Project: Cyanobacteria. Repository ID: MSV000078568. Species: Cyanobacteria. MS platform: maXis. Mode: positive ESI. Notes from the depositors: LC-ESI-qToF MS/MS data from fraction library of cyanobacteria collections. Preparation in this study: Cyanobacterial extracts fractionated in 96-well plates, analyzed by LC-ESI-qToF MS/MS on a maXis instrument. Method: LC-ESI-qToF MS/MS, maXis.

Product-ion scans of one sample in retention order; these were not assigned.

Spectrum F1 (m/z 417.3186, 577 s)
        mass    abundance
=========================
    125.0288           42
    138.0357          100
    151.0468           82
    164.0527           35
    180.0857           57
    204.0805           58
    214.1647           29
    218.0951           46
    244.1110           41
    246.1299           64
    247.1355           77
    263.1589           43
    278.1023           74
    279.1044           43
    280.1205           43
    282.1266           46
    348.6760           44
    349.1583           54
    349.6599           28
    350.1755           51
    385.2235           45
    387.2453           29

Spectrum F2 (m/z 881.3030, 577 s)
        mass    abundance
=========================
    116.0527            8
    139.0590            6
    172.1150           13
    247.1262            6
    259.1757            6
    270.0290            6
    278.1124            6
    279.1072            6
    284.0345            6
    287.0445            6
    288.0215            7
    331.2277            6
    333.1168            6
    429.2549            6
    471.1040          100
    472.1105           29
    473.1012           97
    474.1025           25
    475.1033           30
    477.0956            8
    518.3080            6
    522.5908            6

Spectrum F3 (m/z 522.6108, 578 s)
        mass    abundance
=========================
    107.1120           29
    123.1219           28
    173.0610           29
    200.9552           29
    209.0846           30
    214.1723           32
    220.9387           27
    265.9551           32
    270.3145          100
    271.3320           30
    283.1001           50
    287.3166           32
    307.2358           27
    320.9539           28
    355.1468           37
    366.1863           31
    384.3404           46
    411.2022           28
    441.3377           33
    505.3371           43
    519.5621           31
    519.8360           28

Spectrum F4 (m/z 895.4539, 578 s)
        mass    abundance
=========================
    121.0819           57
    158.9667           58
    217.1113           55
    221.1428           63
    241.0903           55
    288.1096           99
    306.1418           64
    310.9257           64
    336.9260           67
    385.2263           53
    407.2100           61
    428.2091          100
    444.2452           65
    445.2331           92
    509.2021           83
    510.1943           54
    622.4123           69
    688.0013           57
    825.4410           61
    867.4349           66
    868.4308           64
    892.5609           62

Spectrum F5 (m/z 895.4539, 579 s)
        mass    abundance
=========================
    121.0625           31
    161.0633           36
    203.1076           33
    204.0784           36
    211.1354           32
    242.9262           31
    264.1637           45
    288.1044           52
    301.2335           36
    302.1181           33
    312.9222           31
    361.0960           31
    443.2284           53
    475.1926           63
    485.2566           33
    507.1704           60
    522.5897           85
    567.9147           34
    867.4197           43
    868.4273           34
    869.4365           45
    893.4207          100

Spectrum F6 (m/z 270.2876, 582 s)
        mass    abundance
=========================
     69.9220           98
     95.0834           83
     96.9999           83
    134.9966           74
    135.1620           98
    203.0307           85
    211.1524           89
    214.2162           85
    244.8707           81
    251.1995          100
    261.1367           77
    268.1312           96
    268.2162           79

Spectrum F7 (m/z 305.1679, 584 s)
        mass    abundance
=========================
    149.0273           50
    177.1738           39
    183.0313           45
    212.2377           30
    238.9175           44
    239.1789           29
    239.2343           40
    246.1392           35
    303.1002           45
    303.1421           55
    303.1808           39
    303.2321          100
    303.3046           29

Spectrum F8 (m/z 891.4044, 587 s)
        mass    abundance
=========================
    248.1409           26
    274.1247           24
    318.1853           33
    367.1617           25
    396.2202           58
    407.2171           63
    409.2290           34
    421.1809           26
    439.1824           71
    440.1825           26
    441.1956           87
    443.2037           26
    459.2103           24
    465.2171           28
    472.1571           32
    473.1754           73
    474.1770           42
    475.1849          100
    476.1873           30
    477.1855           32
    889.4669           28
    889.5377           31

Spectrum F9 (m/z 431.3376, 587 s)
        mass    abundance
=========================
    125.0276           26
    138.0373          100
    138.1270           25
    139.0492           28
    151.0439           31
    152.0590           50
    158.9583           40
    166.0701           25
    178.0727           24
    182.0852           27
    206.0971           36
    226.9485           57
    249.1510           29
    263.1549           45
    264.0833           27
    278.1049           24
    285.0652           26
    292.0979           25
    311.2928           45
    366.1617           26
    428.7117           31
    429.2597           41

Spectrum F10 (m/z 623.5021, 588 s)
        mass    abundance
=========================
    138.0428           34
    220.1422           31
    260.2115           30
    262.2524           43
    263.2563           33
    277.1766           36
    293.1822           39
    309.1363           27
    331.8694           35
    367.2798           30
    391.2956           36
    405.3197           44
    423.3039           40
    433.3607           29
    451.3386           55
    475.3346          100
    476.3487           39
    531.3914           33
    531.4258           32
    549.4087           33
    550.4130           29
    621.4161           46

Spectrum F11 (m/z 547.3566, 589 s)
        mass    abundance
=========================
    111.0955           48
    192.1147           47
    207.1016           43
    218.1003           43
    235.1298           63
    246.1236           45
    248.1471           42
    251.0513           49
    303.1488           44
    325.0263           40
    333.2807           41
    341.3077           43
    418.2029           50
    435.2114           59
    481.3020           44
    503.0060           41
    505.3333           46
    505.4048           43
    511.3617           46
    545.3701           63
    545.4042          100
    545.4459           68

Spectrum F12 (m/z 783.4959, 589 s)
        mass    abundance
=========================
    147.1139            8
    192.0086           21
    214.1187            9
    215.1384           10
    235.0614           11
    270.1837           11
    274.0894           14
    281.1426           11
    295.1560            7
    366.2263           33
    426.1943          100
    427.1972           34
    428.1963           14
    429.2032            9
    439.2095           14
    451.2004           10
    458.1877           15
    467.2070            8
    488.1756           20
    489.1826           24
    490.1926            7
    781.5255           17
